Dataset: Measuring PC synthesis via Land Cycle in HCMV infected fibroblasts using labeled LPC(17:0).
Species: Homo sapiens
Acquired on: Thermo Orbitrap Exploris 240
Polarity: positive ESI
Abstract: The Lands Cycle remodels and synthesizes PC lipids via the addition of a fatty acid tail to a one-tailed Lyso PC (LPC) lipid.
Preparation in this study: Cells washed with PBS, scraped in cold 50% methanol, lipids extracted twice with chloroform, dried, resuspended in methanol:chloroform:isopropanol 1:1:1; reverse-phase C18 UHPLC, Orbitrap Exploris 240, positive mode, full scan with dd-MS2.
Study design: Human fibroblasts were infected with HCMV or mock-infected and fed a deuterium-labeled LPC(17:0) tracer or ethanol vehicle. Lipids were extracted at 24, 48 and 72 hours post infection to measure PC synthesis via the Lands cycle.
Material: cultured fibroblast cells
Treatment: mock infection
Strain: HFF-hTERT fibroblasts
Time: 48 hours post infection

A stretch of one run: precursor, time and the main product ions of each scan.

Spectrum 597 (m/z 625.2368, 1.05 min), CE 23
75.946/91
171.061/87
232.267/96
291.285/87
412.973/93
421.737/93
457.701/82
460.839/84
517.380/98
546.776/88
550.531/82
563.552/100

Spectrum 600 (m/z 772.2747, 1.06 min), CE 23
89.436/100
106.398/81
107.973/85
185.711/88
201.457/78
377.856/94
705.901/81

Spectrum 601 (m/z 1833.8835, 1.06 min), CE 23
205.500/93
207.592/87
554.093/90
750.698/93
1486.636/91
1818.124/100

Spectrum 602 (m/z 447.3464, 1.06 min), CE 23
50.938/86
55.970/95
66.064/98
66.977/82
88.978/93
129.112/81
182.850/84
210.912/80
243.790/100
337.938/98
361.027/92
432.411/89

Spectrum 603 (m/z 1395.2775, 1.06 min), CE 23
215.995/80
216.275/78
221.102/81
223.776/76
262.202/77
297.258/78
430.077/78
448.283/79
553.962/97
557.873/88
656.744/85
685.749/75
831.178/81
879.657/100
1020.469/98
1052.195/88

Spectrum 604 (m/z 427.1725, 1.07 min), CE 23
91.057/15
148.109/18
150.906/16
427.172/100

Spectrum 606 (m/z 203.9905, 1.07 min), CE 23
88.978/25
130.896/18
149.894/18
203.990/100

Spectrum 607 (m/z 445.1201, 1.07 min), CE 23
136.153/34
155.098/31
202.066/51
277.288/29
296.105/28
352.103/36
359.028/100
405.292/33

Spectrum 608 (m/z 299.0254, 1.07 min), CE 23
92.061/92
219.839/100

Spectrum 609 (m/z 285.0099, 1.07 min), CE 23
65.882/100
91.014/95
91.996/93
98.061/99
169.987/97

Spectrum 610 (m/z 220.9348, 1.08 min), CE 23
90.977/100
109.070/26
138.181/23
153.963/26
163.984/22
168.128/22

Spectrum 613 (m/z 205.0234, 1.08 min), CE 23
88.978/21
205.023/100

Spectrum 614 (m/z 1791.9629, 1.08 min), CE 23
201.005/80
346.584/95
378.167/86
570.166/85
1547.343/100
1576.318/93

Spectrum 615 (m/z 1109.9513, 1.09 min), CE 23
133.836/81
583.004/88
622.567/92
983.768/100
1069.440/94

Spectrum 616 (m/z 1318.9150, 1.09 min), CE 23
226.173/89
236.209/100
274.102/91
985.808/99

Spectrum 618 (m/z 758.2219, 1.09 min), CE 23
80.948/5
82.945/6
149.045/17
167.056/10
180.924/5
221.085/12
225.043/7
239.095/20
254.224/4
281.051/27
295.103/8
299.062/100
341.017/8
355.070/46
359.029/43
415.036/46
429.089/69
503.107/68
511.687/6
706.721/4
758.225/6

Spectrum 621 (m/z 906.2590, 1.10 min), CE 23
205.873/42
225.044/44
355.071/100
378.426/38
414.311/40
429.089/71
612.036/39
679.338/37
742.330/43

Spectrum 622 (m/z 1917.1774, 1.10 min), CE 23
192.319/77
315.687/72
341.983/81
414.833/100
471.995/68
498.721/75
565.905/68
605.179/65
609.476/81
676.729/67
902.342/73
1712.781/74

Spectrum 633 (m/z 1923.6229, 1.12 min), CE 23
220.597/68
325.973/77
367.457/74
882.615/100
1868.190/87

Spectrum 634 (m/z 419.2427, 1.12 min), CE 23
50.091/88
58.477/75
60.139/89
60.697/79
98.082/100
247.502/87

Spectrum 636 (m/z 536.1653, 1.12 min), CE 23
260.882/32
281.050/40
299.062/100
415.038/38
503.109/43

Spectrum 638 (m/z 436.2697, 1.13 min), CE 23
62.538/81
69.116/77
70.346/86
81.487/78
101.653/87
172.019/100

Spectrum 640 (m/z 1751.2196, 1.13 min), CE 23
201.399/87
228.835/75
392.232/77
475.413/76
513.399/79
640.948/75
655.342/86
1112.925/90
1146.273/100
1239.611/93

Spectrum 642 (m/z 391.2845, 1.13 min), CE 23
167.923/84
179.829/100
213.254/94
233.168/87
284.145/94

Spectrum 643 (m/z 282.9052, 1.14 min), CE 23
63.583/83
80.251/79
84.016/93
89.635/96
130.357/89
180.104/98
273.681/100

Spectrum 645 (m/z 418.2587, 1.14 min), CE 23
51.996/73
91.944/76
144.890/72
245.191/79
349.250/77
350.891/100

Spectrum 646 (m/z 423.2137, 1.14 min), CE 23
79.825/6
86.362/8
113.475/6
118.547/8
120.946/8
137.536/8
423.214/100

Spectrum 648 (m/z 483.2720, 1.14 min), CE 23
53.935/95
90.895/98
271.998/92
322.865/100

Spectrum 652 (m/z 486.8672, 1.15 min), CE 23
62.894/58
78.087/54
87.990/67
202.089/100
227.251/63
252.717/60
276.234/69

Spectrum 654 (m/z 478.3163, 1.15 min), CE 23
63.067/84
80.040/87
141.967/83
149.996/87
180.984/91
190.126/96
213.891/91
215.834/100
346.095/92
435.902/91

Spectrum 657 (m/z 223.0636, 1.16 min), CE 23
103.071/12
107.096/10
170.145/12
223.064/100

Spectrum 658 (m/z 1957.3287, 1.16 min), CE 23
268.096/90
364.455/93
368.145/88
377.814/100
428.707/93
493.990/82
1167.630/77
1254.340/90

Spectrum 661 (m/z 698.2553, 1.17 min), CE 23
111.862/40
115.023/48
156.999/60
180.857/49
189.216/44
239.095/100
295.103/97
333.769/47
369.121/96
559.421/42

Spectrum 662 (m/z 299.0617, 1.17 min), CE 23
57.007/63
81.104/60
181.002/64
244.726/70
299.062/100

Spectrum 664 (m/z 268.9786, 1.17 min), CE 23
61.954/73
105.885/71
111.921/63
141.065/77
202.066/100

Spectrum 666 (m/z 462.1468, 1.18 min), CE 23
78.045/81
80.886/80
98.954/92
241.932/90
355.096/100

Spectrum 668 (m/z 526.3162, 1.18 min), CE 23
64.969/91
65.023/89
74.979/89
102.987/100
337.724/98

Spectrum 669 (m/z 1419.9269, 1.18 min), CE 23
202.053/72
323.285/72
341.940/72
718.682/79
765.938/100
837.602/77

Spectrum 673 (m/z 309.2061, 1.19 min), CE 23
78.998/77
193.128/100
235.187/76
256.796/70
258.803/74
273.224/71

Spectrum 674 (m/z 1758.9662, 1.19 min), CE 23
226.940/82
252.870/100
312.629/80
416.006/83
568.982/81

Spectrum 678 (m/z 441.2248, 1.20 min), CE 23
83.115/5
104.882/4
205.029/5
278.261/5
317.389/6
441.225/100

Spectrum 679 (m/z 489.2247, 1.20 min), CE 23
120.159/7
164.993/8
257.884/7
275.857/7
280.907/7
397.692/8
469.390/7
489.225/100

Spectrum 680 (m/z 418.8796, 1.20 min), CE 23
50.489/76
50.708/83
53.656/90
59.565/85
66.418/94
73.116/91
84.506/100
107.302/80
140.543/73
145.553/85
306.684/85

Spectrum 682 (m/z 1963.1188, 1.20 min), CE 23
219.536/91
223.596/99
288.015/97
376.575/99
389.154/80
542.699/83
713.465/93
888.095/87
1453.586/100

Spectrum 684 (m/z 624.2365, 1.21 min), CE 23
88.978/100
262.308/70
304.338/74
515.261/74

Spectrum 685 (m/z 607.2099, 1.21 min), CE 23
115.930/88
277.183/88
314.032/86
344.325/100
459.074/84
527.698/89

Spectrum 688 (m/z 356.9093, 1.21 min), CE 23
73.047/97
120.010/45
133.166/40
270.232/42
287.008/100

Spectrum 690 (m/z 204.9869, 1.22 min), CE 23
88.978/17
90.882/10
138.176/8
204.987/100

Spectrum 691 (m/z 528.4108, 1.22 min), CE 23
70.004/100
78.999/82
158.002/98
264.953/91
427.177/94
487.124/89
516.914/91

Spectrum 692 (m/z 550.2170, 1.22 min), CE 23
61.023/72
182.857/89
270.708/100
355.745/83
406.061/77
503.969/94
532.705/99

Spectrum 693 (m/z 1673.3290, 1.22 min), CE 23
182.031/86
237.777/76
268.736/93
656.463/97
715.948/88
794.545/100
1123.688/97
